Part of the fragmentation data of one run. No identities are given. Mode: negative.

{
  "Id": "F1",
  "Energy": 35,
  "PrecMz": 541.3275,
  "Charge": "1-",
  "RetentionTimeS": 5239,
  "data": [[481.3010, 1.00], [482.2440, 0.10]]
}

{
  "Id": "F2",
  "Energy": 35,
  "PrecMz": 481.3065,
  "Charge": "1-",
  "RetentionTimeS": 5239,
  "data": [[225.0180, 0.03], [255.2496, 1.00]]
}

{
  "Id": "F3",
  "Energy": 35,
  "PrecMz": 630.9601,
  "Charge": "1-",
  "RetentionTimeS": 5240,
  "data": [[279.2830, 0.29], [280.2205, 0.31], [281.0895, 0.53], [318.8531, 0.29], [331.0361, 1.00], [380.9722, 0.36], [431.0011, 0.55], [481.1603, 0.39], [575.2759, 0.16], [612.2488, 0.15]]
}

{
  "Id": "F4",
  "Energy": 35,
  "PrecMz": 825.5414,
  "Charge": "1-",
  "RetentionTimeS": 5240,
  "data": [[765.4130, 0.07], [766.4285, 1.00], [782.2282, 0.04]]
}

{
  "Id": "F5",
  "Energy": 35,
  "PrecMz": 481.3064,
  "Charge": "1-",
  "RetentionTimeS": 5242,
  "data": [[255.2043, 1.00]]
}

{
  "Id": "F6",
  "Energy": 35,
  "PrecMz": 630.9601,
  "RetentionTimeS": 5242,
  "data": [[199.0751, 0.17], [219.0474, 0.21], [269.1196, 0.21], [279.2242, 0.22], [280.9974, 1.00], [331.1351, 0.62], [369.2367, 0.19], [381.0454, 0.42], [431.1364, 0.24], [613.2889, 0.19]]
}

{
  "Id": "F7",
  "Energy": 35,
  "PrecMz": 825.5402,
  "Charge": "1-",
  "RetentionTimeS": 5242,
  "data": [[765.7496, 0.07], [766.4109, 1.00], [780.4769, 0.04]]
}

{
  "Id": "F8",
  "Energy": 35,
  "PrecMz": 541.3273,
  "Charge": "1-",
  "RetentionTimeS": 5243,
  "data": [[481.5399, 0.12], [482.3419, 0.24], [483.4206, 1.00], [525.3995, 0.04]]
}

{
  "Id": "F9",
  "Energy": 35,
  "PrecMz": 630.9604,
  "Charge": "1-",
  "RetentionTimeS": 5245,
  "data": [[199.2365, 0.15], [279.2836, 0.31], [331.0161, 1.00], [369.2410, 0.17], [381.1349, 0.17], [431.0318, 0.34], [448.7122, 0.18], [563.2415, 0.26], [585.0983, 0.15], [612.3907, 0.22]]
}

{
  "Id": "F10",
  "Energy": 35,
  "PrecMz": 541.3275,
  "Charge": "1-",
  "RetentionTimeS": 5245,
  "data": [[481.2971, 0.17], [482.4601, 0.50], [483.3674, 1.00], [525.1219, 0.06]]
}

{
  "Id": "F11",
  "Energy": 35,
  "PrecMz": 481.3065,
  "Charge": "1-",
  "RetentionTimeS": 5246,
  "data": [[225.0293, 0.04], [255.2523, 0.46], [256.2589, 1.00], [438.4683, 0.03], [464.1479, 0.07]]
}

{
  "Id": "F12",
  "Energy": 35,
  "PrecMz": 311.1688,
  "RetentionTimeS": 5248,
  "data": [[183.0142, 1.00], [183.9833, 1.00], [185.0609, 0.03], [211.2523, 0.08], [239.2627, 0.05], [249.3122, 0.06], [267.2893, 0.21], [269.2209, 0.06], [283.2643, 0.06], [293.2549, 0.40]]
}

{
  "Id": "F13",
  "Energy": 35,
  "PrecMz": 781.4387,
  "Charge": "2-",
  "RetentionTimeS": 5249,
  "data": [[405.2104, 0.15], [449.2689, 0.20], [611.1152, 0.12], [631.0507, 0.10], [650.8880, 0.15], [721.5015, 0.13], [735.3839, 1.00], [737.2263, 0.44], [738.2805, 0.15], [763.5264, 0.31]]
}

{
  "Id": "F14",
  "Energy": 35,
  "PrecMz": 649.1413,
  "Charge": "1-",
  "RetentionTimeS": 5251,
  "data": [[562.1943, 0.05], [569.6216, 0.08], [577.4393, 0.06], [602.7513, 0.08], [605.4467, 0.06], [606.1274, 1.00], [612.3091, 0.05], [622.1537, 0.11], [631.4243, 0.10], [632.3233, 0.05]]
}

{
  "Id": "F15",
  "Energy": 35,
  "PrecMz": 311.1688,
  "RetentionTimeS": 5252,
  "data": [[170.0798, 0.03], [183.0412, 0.93], [183.9814, 1.00], [184.9101, 0.05], [239.0523, 0.05], [247.2795, 0.13], [249.2402, 0.08], [253.1138, 0.05], [267.1286, 0.19], [293.2697, 0.41]]
}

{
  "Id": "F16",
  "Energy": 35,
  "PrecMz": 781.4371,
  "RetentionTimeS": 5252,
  "data": [[281.1804, 0.46], [331.1092, 0.26], [691.0566, 0.26], [726.6539, 0.26], [728.7904, 0.28], [735.1845, 1.00], [736.7961, 0.37], [739.8868, 0.35], [762.9943, 0.90], [763.8638, 0.46]]
}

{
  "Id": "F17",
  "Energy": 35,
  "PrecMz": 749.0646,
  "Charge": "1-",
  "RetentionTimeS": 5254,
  "data": [[419.3323, 0.14], [495.2127, 0.52], [496.1106, 0.20], [702.7227, 1.00], [712.3990, 0.22], [713.2247, 0.24], [730.5461, 0.14], [731.6440, 0.14], [733.4615, 0.90], [734.6207, 0.33]]
}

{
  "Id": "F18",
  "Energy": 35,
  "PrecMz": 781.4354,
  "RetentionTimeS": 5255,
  "data": [[440.0823, 0.18], [631.0323, 0.27], [699.3219, 0.26], [735.2584, 1.00], [736.6428, 0.21], [737.4213, 0.47], [738.3273, 0.17], [745.2576, 0.29], [758.6815, 0.25], [763.1077, 0.69]]
}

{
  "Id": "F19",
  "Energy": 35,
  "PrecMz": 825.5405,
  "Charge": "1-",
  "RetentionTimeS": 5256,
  "data": [[765.3879, 1.00]]
}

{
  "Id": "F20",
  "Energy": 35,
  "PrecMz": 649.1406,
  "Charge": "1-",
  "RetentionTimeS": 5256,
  "data": [[576.4900, 0.04], [604.2683, 0.06], [606.2239, 1.00], [612.6746, 0.06], [617.8918, 0.04], [631.4872, 0.14], [632.3065, 0.10], [641.5446, 0.04]]
}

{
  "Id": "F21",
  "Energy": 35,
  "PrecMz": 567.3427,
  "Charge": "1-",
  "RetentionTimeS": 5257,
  "data": [[507.3731, 1.00], [549.6226, 0.04]]
}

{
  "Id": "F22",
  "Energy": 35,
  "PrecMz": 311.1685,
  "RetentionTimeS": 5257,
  "data": [[182.9947, 1.00], [184.0475, 0.83], [185.0959, 0.07], [197.0575, 0.04], [225.2123, 0.06], [239.2377, 0.09], [247.3089, 0.11], [249.2560, 0.12], [267.2701, 0.24], [293.3064, 0.47]]
}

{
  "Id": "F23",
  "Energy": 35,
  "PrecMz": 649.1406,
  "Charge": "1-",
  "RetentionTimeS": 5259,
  "data": [[605.1371, 1.00], [631.3415, 0.04]]
}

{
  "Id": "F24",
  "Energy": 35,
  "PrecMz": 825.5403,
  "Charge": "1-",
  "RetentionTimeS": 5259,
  "data": [[764.8728, 0.08], [765.5240, 1.00], [787.3649, 0.06], [789.3303, 0.04]]
}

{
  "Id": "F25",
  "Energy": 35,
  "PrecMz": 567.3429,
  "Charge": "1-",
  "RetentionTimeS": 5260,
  "data": [[507.2540, 1.00]]
}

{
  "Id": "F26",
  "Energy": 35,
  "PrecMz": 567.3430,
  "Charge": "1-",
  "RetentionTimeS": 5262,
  "data": [[507.2202, 1.00]]
}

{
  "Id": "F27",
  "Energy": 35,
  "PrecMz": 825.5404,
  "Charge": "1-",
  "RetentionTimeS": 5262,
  "data": [[765.3950, 1.00]]
}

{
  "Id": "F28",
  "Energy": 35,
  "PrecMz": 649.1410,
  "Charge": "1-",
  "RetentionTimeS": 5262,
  "data": [[481.6703, 0.04], [535.3482, 0.03], [585.2686, 0.07], [587.8084, 0.06], [589.8744, 0.04], [602.9209, 0.08], [605.1879, 1.00], [630.5635, 0.11], [631.4507, 0.12], [633.9116, 0.04]]
}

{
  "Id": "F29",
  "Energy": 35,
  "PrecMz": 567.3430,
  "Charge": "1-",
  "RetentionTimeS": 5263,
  "data": [[507.4541, 0.48], [508.3148, 1.00], [549.3857, 0.06]]
}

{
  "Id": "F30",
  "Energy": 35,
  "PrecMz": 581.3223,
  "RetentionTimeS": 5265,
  "data": [[347.2751, 0.06], [365.2858, 0.12], [562.7517, 0.11], [563.4099, 1.00]]
}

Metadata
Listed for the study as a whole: Petroselinum crispum, blank sample
Acquired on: LTQ-FT (Thermo Fisher Scientific)
Sample: tissue: shoot; organism: Petroselinum crispum; cultivar: Paramount
Data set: LC-MS analysis of parsley
Repository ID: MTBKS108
